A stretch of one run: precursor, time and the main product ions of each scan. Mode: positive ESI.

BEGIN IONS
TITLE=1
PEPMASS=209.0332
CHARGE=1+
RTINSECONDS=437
84.9597 100
98.9866 8
102.9703 18
116.9986 5
120.9805 3
144.9943 16
149.0125 4
163.0011 37
177.0077 5
181.0067 5
END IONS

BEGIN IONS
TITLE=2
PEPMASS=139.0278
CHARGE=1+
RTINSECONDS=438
62.9290 4
74.0964 100
84.9597 51
88.9525 55
90.9519 5
93.0692 6
96.0786 10
102.9698 9
106.9630 8
111.0238 17
112.9645 3
114.0889 19
121.0400 5
125.0387 23
END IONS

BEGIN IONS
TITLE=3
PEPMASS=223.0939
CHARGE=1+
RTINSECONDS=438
74.9526 7
84.9596 52
90.9481 11
104.9509 8
105.9352 9
127.9561 8
145.9660 19
149.0228 12
149.9603 15
162.9968 21
163.0283 14
163.9758 31
167.9699 14
177.9646 49
177.9971 10
181.9911 7
191.0237 13
191.9803 17
195.9747 14
205.0853 10
208.9572 11
223.0938 100
END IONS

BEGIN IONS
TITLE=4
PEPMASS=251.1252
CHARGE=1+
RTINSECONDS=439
84.9594 4
98.9843 12
174.9535 8
176.9690 4
188.9689 38
189.9697 3
192.9648 13
193.0826 10
202.9843 3
204.9643 8
205.0119 8
206.9796 100
207.0251 4
207.9799 8
218.9803 39
220.9955 9
222.9765 8
232.9261 4
236.9905 74
237.9900 8
251.1260 36
END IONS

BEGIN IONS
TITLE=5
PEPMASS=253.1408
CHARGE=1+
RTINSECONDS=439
84.9595 72
90.9767 24
98.9842 60
123.0418 70
137.0569 30
160.9218 12
165.0538 13
181.0464 21
190.9671 31
193.0844 34
194.9592 21
206.9272 42
208.9767 100
220.9782 26
224.9336 49
238.9434 32
238.9903 70
END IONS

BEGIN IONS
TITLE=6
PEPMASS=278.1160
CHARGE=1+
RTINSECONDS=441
80.9476 7
84.9594 21
149.0229 6
158.9282 23
176.9371 12
186.9224 15
191.1055 4
204.9319 14
214.9159 13
222.9447 6
232.9275 100
246.9465 6
250.9376 51
264.9577 4
278.1156 68
END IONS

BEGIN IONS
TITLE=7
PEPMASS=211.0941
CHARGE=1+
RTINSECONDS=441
57.8994 6
58.0635 6
64.0757 5
80.9475 12
84.9595 17
90.9479 6
104.9632 14
122.9728 6
123.0415 20
132.9030 11
132.9580 10
136.9527 7
150.9681 25
164.9471 8
179.0276 14
179.0651 6
194.1148 9
196.9973 14
211.0917 100
END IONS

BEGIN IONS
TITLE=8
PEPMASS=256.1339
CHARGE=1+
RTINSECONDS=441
84.9596 27
98.0898 12
103.0611 26
113.0231 8
131.0563 19
150.0848 12
159.0517 7
178.0791 12
182.9090 7
186.9365 8
196.9196 19
200.9193 15
204.9497 8
210.9505 14
214.9309 22
216.9137 17
224.9187 9
228.0914 18
232.9454 6
234.9250 8
241.9405 11
242.9285 100
END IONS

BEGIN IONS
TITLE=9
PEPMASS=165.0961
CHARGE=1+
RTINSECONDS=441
56.9424 15
68.9821 6
72.9371 19
74.9528 24
86.9528 14
86.9926 3
88.9327 4
88.9684 56
90.9477 17
100.9318 6
101.0083 14
102.9478 8
104.9634 100
118.9428 16
119.0189 30
122.9738 11
132.9582 36
136.9535 4
150.9688 20
END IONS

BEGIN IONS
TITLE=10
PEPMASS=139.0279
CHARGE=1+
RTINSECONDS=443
52.9997 4
74.0964 100
84.9596 58
88.9525 58
90.9522 9
96.0778 6
97.0642 5
102.9698 9
106.9631 10
111.0235 24
112.8809 4
112.9661 4
114.0886 20
121.0396 6
124.8532 4
124.9711 5
125.0385 26
END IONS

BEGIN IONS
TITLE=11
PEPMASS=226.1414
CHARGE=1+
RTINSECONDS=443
84.9597 18
90.9767 31
102.9707 3
158.9641 4
161.0636 7
182.9889 5
183.0774 8
184.9748 3
194.1153 100
195.0968 4
205.0903 20
212.9630 6
213.0059 6
221.9028 3
END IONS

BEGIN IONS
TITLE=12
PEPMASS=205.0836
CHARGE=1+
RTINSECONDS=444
83.9296 4
84.9596 14
96.9623 8
102.9485 7
127.9557 8
144.9583 4
144.9928 7
145.9666 27
158.9644 10
159.0141 8
159.9461 6
163.0022 13
163.9768 22
172.9846 11
175.0014 5
176.9785 9
177.9562 46
181.9879 4
187.0011 4
190.9960 100
191.9708 37
205.0821 36
END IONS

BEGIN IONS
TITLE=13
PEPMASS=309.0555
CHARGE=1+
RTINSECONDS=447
90.9766 23
159.0647 11
181.0470 27
197.0403 6
218.8690 4
221.0402 4
241.0681 100
242.0709 3
END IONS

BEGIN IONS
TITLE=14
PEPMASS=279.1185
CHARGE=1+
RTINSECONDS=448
60.0811 4
61.0398 100
80.9478 3
84.9595 6
149.0232 8
158.9276 7
159.0652 17
186.9226 3
204.9320 4
214.9185 6
232.9273 31
250.9384 15
279.1206 14
END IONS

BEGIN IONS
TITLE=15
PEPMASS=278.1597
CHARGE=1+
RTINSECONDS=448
60.0810 100
61.0398 83
80.9478 4
84.9594 9
149.0242 5
158.9281 10
159.0648 16
176.9370 5
186.9229 7
204.9329 6
214.9162 7
232.9280 47
250.9389 21
END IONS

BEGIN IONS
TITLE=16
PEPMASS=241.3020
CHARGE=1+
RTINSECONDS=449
159.0650 34
181.0470 100
182.0505 5
222.2013 4
END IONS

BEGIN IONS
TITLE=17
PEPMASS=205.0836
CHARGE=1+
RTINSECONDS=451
83.9296 6
84.9594 15
87.0440 4
96.9622 7
102.9481 5
127.9560 9
140.9537 4
144.9923 7
145.9668 24
158.9641 11
159.0150 8
159.9469 7
163.0019 14
163.9771 24
172.9848 10
175.0024 4
176.9803 9
177.9565 45
187.0016 5
190.9960 100
191.9709 40
205.0824 34
END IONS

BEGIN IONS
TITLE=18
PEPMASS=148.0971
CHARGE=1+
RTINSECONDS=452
84.9596 100
88.0755 3
102.9701 16
120.9807 4
END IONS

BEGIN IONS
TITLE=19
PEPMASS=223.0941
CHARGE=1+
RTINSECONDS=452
74.9525 2
84.9597 16
90.9472 3
102.9696 3
105.9349 4
127.9550 2
145.9666 6
149.0238 4
149.9617 3
162.9959 6
163.0286 4
163.9785 9
167.9715 2
177.9640 14
177.9970 3
181.9879 3
191.0263 3
195.9780 5
205.0102 2
205.0837 3
208.9558 3
223.0936 100
END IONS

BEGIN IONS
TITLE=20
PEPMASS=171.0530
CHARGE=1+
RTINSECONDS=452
72.0445 5
78.9498 6
88.9524 25
89.0709 9
106.9627 4
112.9658 9
114.9706 10
115.9693 4
128.9864 12
129.9857 6
143.0022 7
155.0021 6
156.0015 3
157.0177 100
158.0169 47
END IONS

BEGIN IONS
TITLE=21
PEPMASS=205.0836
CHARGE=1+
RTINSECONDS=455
84.9595 15
96.9626 9
102.9483 6
127.9557 10
140.9530 5
144.9584 5
144.9927 7
145.9663 27
158.9655 13
159.0133 10
159.9460 8
163.0023 16
163.9771 24
172.9843 13
173.9634 4
175.0025 4
176.9803 9
177.9563 51
181.9883 6
190.9960 100
191.9707 42
205.0825 36
END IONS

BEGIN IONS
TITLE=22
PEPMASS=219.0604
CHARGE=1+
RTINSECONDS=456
84.9597 6
156.9916 5
172.9875 4
175.0015 14
186.9996 14
190.9953 17
191.0610 3
203.1424 3
205.0116 100
206.0134 4
219.0617 81
END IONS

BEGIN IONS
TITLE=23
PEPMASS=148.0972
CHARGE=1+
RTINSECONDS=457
84.9596 100
88.0758 3
102.9702 16
120.9806 4
END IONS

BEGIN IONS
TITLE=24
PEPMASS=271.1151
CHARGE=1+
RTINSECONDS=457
80.9484 5
83.0101 7
84.9600 21
123.0414 10
125.0204 9
137.0578 10
182.9105 5
190.0066 4
197.0793 54
200.9171 16
201.9133 5
203.8785 4
224.9613 5
228.9120 6
239.0648 9
242.9046 8
256.9017 21
257.0186 10
257.9034 20
271.1180 100
END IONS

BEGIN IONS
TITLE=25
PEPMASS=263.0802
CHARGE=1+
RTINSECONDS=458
84.9596 12
174.8991 7
174.9902 4
192.9106 8
195.0328 7
210.9215 3
213.0429 37
216.9516 10
231.0534 100
232.0580 3
234.9616 9
245.0701 5
248.9005 8
248.9676 10
249.0644 28
END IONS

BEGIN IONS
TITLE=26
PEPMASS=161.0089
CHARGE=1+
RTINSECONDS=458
80.9448 8
96.9376 32
103.9391 6
105.0033 6
113.0187 17
114.9486 18
115.0145 100
116.9656 14
119.0185 8
127.0346 44
129.0303 91
130.9824 10
132.9586 32
132.9782 7
133.0249 19
133.0648 10
144.9977 6
146.9730 23
146.9932 43
147.0203 14
159.0131 60
161.0106 11
END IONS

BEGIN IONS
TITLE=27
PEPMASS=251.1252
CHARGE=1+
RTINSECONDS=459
84.9599 5
98.9843 16
156.9973 3
174.9525 7
188.9690 38
192.9644 13
202.9854 5
204.9657 7
205.0137 10
206.9798 100
207.0249 3
207.9794 8
218.9808 38
219.0233 4
219.0609 5
220.9953 9
222.9762 6
236.9382 4
236.9908 68
237.0702 11
237.9940 6
251.1284 57
END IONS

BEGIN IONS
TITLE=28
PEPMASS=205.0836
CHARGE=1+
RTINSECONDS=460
83.9296 5
84.9599 13
96.9627 9
102.9480 5
127.9562 9
140.9526 5
144.9585 5
144.9928 7
145.9664 28
158.9636 13
159.0137 9
159.9450 8
163.0024 13
163.9771 23
172.9843 12
176.9793 9
177.9563 48
181.9879 5
187.0010 5
190.9961 100
191.9705 39
205.0822 23
END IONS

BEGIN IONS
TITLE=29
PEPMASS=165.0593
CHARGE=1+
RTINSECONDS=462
84.9596 100
102.9701 15
104.9481 3
106.9636 4
116.9857 6
120.0199 3
120.9807 5
134.9962 7
END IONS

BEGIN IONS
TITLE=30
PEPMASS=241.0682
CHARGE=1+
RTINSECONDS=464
55.9341 3
84.9593 3
105.0320 4
159.0366 3
159.0648 32
181.0470 100
181.0833 6
183.8780 5
183.9120 84
185.9261 4
196.9167 5
201.9228 43
203.9356 11
208.9506 3
209.1130 4
213.9212 4
219.9339 14
226.9490 10
227.9379 35
229.9140 11
END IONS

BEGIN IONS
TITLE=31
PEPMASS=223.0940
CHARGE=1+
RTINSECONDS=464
84.9595 32
90.9475 6
102.9700 4
104.9499 6
105.9344 5
127.9555 8
145.9657 18
149.0222 5
149.9601 10
159.9837 5
162.9952 13
163.0282 7
163.0742 5
163.9776 17
177.9652 24
177.9930 5
191.0236 7
191.9799 5
195.9766 8
208.9571 6
217.0884 8
223.0925 100
END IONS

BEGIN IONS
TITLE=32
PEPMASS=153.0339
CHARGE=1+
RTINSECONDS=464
56.9649 3
70.9803 5
84.9596 100
88.9525 28
102.9701 11
104.9482 4
106.9633 7
111.0231 13
116.9858 4
125.0390 8
139.0171 4
END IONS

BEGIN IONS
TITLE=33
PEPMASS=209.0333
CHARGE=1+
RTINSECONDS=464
84.9596 100
98.9866 8
102.9701 14
116.9996 4
120.9808 4
144.9904 13
149.0118 3
163.0012 34
177.0085 5
181.0066 4
END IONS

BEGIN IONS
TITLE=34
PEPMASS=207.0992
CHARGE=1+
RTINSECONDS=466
84.9597 28
98.9599 15
100.9906 7
102.9703 5
128.9865 4
142.9494 8
146.9675 14
146.9960 7
147.0812 7
160.9606 17
161.0099 4
164.9781 13
165.0072 20
174.9888 8
175.0244 5
177.9575 5
178.9571 23
183.0176 8
192.9721 17
193.0017 11
193.9727 5
207.0994 100
END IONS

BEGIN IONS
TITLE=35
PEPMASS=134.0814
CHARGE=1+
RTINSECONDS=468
84.9596 100
88.0756 4
102.9701 17
120.9808 4
END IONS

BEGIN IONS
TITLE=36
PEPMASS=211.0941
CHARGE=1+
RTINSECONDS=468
80.9479 10
83.0491 5
84.9598 14
104.9640 12
123.0418 16
123.0810 4
132.9030 12
132.9581 11
135.0784 5
150.9688 19
164.9482 7
165.0923 11
179.0278 40
179.0695 13
182.9838 6
193.1254 5
197.0005 9
211.0924 100
END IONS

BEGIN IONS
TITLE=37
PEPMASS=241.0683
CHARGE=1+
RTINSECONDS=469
54.9136 3
55.9341 7
84.9584 8
105.0322 6
159.0647 24
181.0470 87
181.0832 5
183.9122 84
185.9248 5
196.9185 5
201.8817 4
201.9223 53
203.9392 14
209.1135 5
209.9269 4
213.9212 7
214.9267 5
219.9317 17
226.9505 11
227.9375 41
229.9170 14
241.0650 100
END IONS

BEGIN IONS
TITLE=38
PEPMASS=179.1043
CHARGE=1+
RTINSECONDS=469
72.9372 32
84.9597 96
86.9552 26
88.9525 22
90.9481 42
102.9703 20
104.9632 55
116.9638 32
119.0179 61
122.9750 23
132.9565 79
132.9990 24
136.9531 21
146.9731 18
146.9945 26
147.0205 33
150.9685 51
151.0088 17
159.0137 28
164.0405 18
164.9850 23
179.1050 100
END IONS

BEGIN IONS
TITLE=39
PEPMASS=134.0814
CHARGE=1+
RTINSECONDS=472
84.9596 100
88.0756 4
102.9702 17
120.9808 4
END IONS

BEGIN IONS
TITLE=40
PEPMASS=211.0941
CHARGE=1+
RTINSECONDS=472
56.9651 3
80.9475 3
84.9597 7
104.9634 5
123.0415 6
123.0802 3
132.9029 5
132.9577 6
150.9685 8
160.9915 9
165.0041 3
178.9997 27
179.0683 5
196.9775 6
197.0121 100
198.0143 6
211.0912 34
END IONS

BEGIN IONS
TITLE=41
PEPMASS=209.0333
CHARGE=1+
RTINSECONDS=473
84.9597 100
98.9868 7
102.9701 15
116.9994 4
120.9811 4
144.9908 13
149.0118 4
163.0008 35
177.0083 5
181.0029 4
END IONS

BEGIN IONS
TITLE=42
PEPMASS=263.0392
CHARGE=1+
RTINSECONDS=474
80.9452 10
84.9598 16
105.0334 40
116.9661 14
144.9990 6
174.9000 7
191.9918 3
192.9108 12
210.9210 4
216.9516 11
217.0768 5
220.9064 4
231.0128 19
231.0558 6
234.9628 11
238.9140 3
248.9014 10
248.9681 11
249.0225 100
250.0250 6
263.0396 5
END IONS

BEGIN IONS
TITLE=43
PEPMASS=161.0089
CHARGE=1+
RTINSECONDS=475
80.9449 6
88.0213 7
96.9374 24
103.9394 6
113.0189 13
114.9484 17
115.0145 100
116.9656 15
119.0185 7
127.0345 42
129.0303 88
130.9812 9
132.9581 30
133.0249 19
133.0636 8
144.9987 6
146.9734 19
146.9936 41
147.0189 13
147.0415 9
159.0132 53
161.0103 11
END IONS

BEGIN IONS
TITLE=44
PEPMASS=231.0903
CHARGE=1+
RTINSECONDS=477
56.9650 4
84.9599 8
144.9969 3
168.9753 3
173.0068 4
181.0534 6
183.9135 6
184.9689 6
185.0073 3
187.0221 5
198.9863 17
199.0234 9
199.0625 38
199.1045 3
201.9230 3
203.0173 12
216.8043 4
217.0324 21
217.0743 100
217.9525 3
218.0778 3
END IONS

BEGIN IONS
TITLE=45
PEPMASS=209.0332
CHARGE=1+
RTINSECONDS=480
84.9596 100
98.9865 7
102.9701 15
116.9995 4
120.9805 3
144.9904 14
149.0118 4
163.0004 35
177.0085 5
181.0058 5
END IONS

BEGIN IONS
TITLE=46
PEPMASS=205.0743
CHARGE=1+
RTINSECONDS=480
164.0398 36
165.0430 100
166.0352 13
END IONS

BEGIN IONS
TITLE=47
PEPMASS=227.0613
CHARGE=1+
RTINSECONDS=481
84.9597 47
90.9764 100
102.9701 7
123.0816 9
134.9597 9
149.0958 7
158.9651 17
159.0143 7
168.9253 10
180.9674 9
182.9903 18
184.9773 10
185.9290 10
186.0217 15
186.9362 13
195.1016 10
203.9388 19
210.1509 13
212.9619 24
213.0040 14
213.0413 8
227.0607 34
END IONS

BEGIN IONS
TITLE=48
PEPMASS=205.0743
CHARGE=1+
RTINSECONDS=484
164.0397 41
165.0432 100
166.0354 17
END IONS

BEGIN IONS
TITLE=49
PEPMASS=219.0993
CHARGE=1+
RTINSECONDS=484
84.9601 5
156.9922 4
172.9516 3
175.0012 18
187.0001 14
190.9945 16
203.1443 4
205.0114 100
206.0150 4
219.0990 17
END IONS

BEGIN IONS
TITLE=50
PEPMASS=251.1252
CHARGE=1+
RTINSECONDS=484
84.9597 5
98.9843 12
163.1096 9
174.9539 5
188.9691 30
192.9637 12
202.9850 3
204.9292 3
204.9654 6
205.0123 8
205.1219 5
206.9797 80
207.9804 6
216.7744 3
218.9806 26
219.1005 5
220.9945 7
222.9765 5
233.1156 6
236.9908 56
237.9921 4
251.1264 100
END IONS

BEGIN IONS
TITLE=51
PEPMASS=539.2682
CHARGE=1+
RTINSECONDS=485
59.9145 3
59.9221 1
86.0966 1
136.0750 1
416.2879 1
481.2610 21
482.2670 2
539.2673 100
END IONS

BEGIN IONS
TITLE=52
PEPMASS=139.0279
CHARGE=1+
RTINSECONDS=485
62.9295 3
74.0964 100
84.9596 34
88.9525 46
90.9522 5
93.0697 4
96.0783 8
97.0648 5
102.9695 8
106.9634 8
111.0232 17
112.9671 3
114.0895 21
121.0402 4
121.1009 5
125.0390 26
END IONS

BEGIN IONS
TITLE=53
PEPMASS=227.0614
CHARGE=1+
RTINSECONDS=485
84.9595 56
90.9767 100
134.9594 8
158.9653 16
159.0128 6
168.9263 10
168.9742 11
180.9645 8
182.9894 18
183.9139 5
184.9764 15
186.9361 14
195.1019 10
203.9397 23
212.9648 21
213.0062 13
END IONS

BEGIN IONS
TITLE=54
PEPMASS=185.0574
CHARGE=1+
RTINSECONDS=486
84.9599 11
88.9525 100
104.9481 10
106.9634 29
120.9788 9
124.9741 6
138.9894 13
152.9693 12
170.9965 3
END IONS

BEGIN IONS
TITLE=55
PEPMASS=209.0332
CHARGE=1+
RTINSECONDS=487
84.9596 100
98.9867 7
102.9702 16
116.9998 4
120.9807 4
144.9906 14
149.0119 4
163.0010 36
177.0086 5
181.0086 4
END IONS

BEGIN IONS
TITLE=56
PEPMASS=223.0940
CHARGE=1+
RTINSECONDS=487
84.9596 25
90.9472 8
102.9703 5
104.9496 5
105.9339 8
127.9553 4
134.9604 3
144.9898 4
145.9668 13
149.0210 5
149.9607 7
162.9938 10
163.0278 8
163.9765 12
177.9648 24
177.9941 6
181.9903 4
191.0249 6
191.9804 6
195.9759 8
208.9544 5
223.0915 100
END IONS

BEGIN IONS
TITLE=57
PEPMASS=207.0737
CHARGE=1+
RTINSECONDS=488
84.9596 100
98.9864 7
102.9701 15
116.9990 4
120.9801 3
144.9906 12
149.0120 4
163.0010 37
177.0082 5
181.0065 5
END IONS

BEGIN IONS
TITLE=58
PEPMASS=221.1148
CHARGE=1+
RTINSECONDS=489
84.9596 24
90.9766 75
106.0860 18
111.0810 3
146.0818 3
174.9951 5
175.0287 7
175.1154 3
175.9690 4
179.0215 3
180.0360 5
189.0439 3
189.0814 3
192.9901 5
206.9323 3
206.9718 4
207.0121 13
207.0544 3
221.1148 100
END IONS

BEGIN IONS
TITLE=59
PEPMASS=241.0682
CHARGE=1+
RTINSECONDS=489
55.9344 7
84.9595 5
105.0333 5
159.0647 15
181.0467 51
183.9119 100
185.9268 5
187.9849 3
196.9197 6
201.9223 59
203.9370 16
209.0779 4
209.1153 39
209.9259 7
213.9237 7
214.9301 4
219.9333 19
220.1019 4
226.9523 12
227.0595 13
227.9379 46
229.9161 17
END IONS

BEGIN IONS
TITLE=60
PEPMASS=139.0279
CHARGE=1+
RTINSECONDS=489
74.0964 100
74.9305 4
84.9596 34
88.9526 46
90.9521 9
93.0132 4
96.0781 6
102.9702 7
106.9634 10
111.0229 24
114.0886 25
121.0405 4
125.0389 22
END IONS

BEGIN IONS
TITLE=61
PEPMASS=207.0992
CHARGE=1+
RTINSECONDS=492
84.9595 10
98.9594 6
100.9908 2
128.9855 2
142.9484 3
145.9617 2
146.9666 4
146.9958 3
160.9600 5
161.0110 2
164.9775 4
165.0064 5
166.0359 26
174.9907 2
175.0265 2
177.9566 2
178.9569 7
183.0182 2
192.9662 6
193.0023 4
193.9706 2
207.1019 100
END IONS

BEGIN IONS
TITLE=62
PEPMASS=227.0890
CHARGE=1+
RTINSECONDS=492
84.9598 25
90.9766 43
100.1116 3
102.9696 3
130.9052 3
134.9573 5
152.9723 3
158.9628 5
159.0140 3
168.9236 6
180.9694 5
182.9875 9
184.9732 5
185.9259 3
186.9322 7
195.0983 9
203.9353 11
209.1143 3
212.9580 5
213.0018 6
213.0407 3
227.0860 100
END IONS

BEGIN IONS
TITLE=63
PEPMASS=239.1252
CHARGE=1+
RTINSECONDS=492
84.9595 13
102.9701 3
123.0438 3
134.9555 3
155.0378 3
173.0496 3
176.9533 3
181.9172 5
194.9616 13
199.9295 3
206.9653 5
207.1002 19
210.9568 3
211.0650 18
221.1178 7
224.9719 26
239.1285 100
END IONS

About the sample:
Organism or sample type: Mus musculus
Instrument: Q Exactive HF
This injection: material: pancreatic islets
Dataset: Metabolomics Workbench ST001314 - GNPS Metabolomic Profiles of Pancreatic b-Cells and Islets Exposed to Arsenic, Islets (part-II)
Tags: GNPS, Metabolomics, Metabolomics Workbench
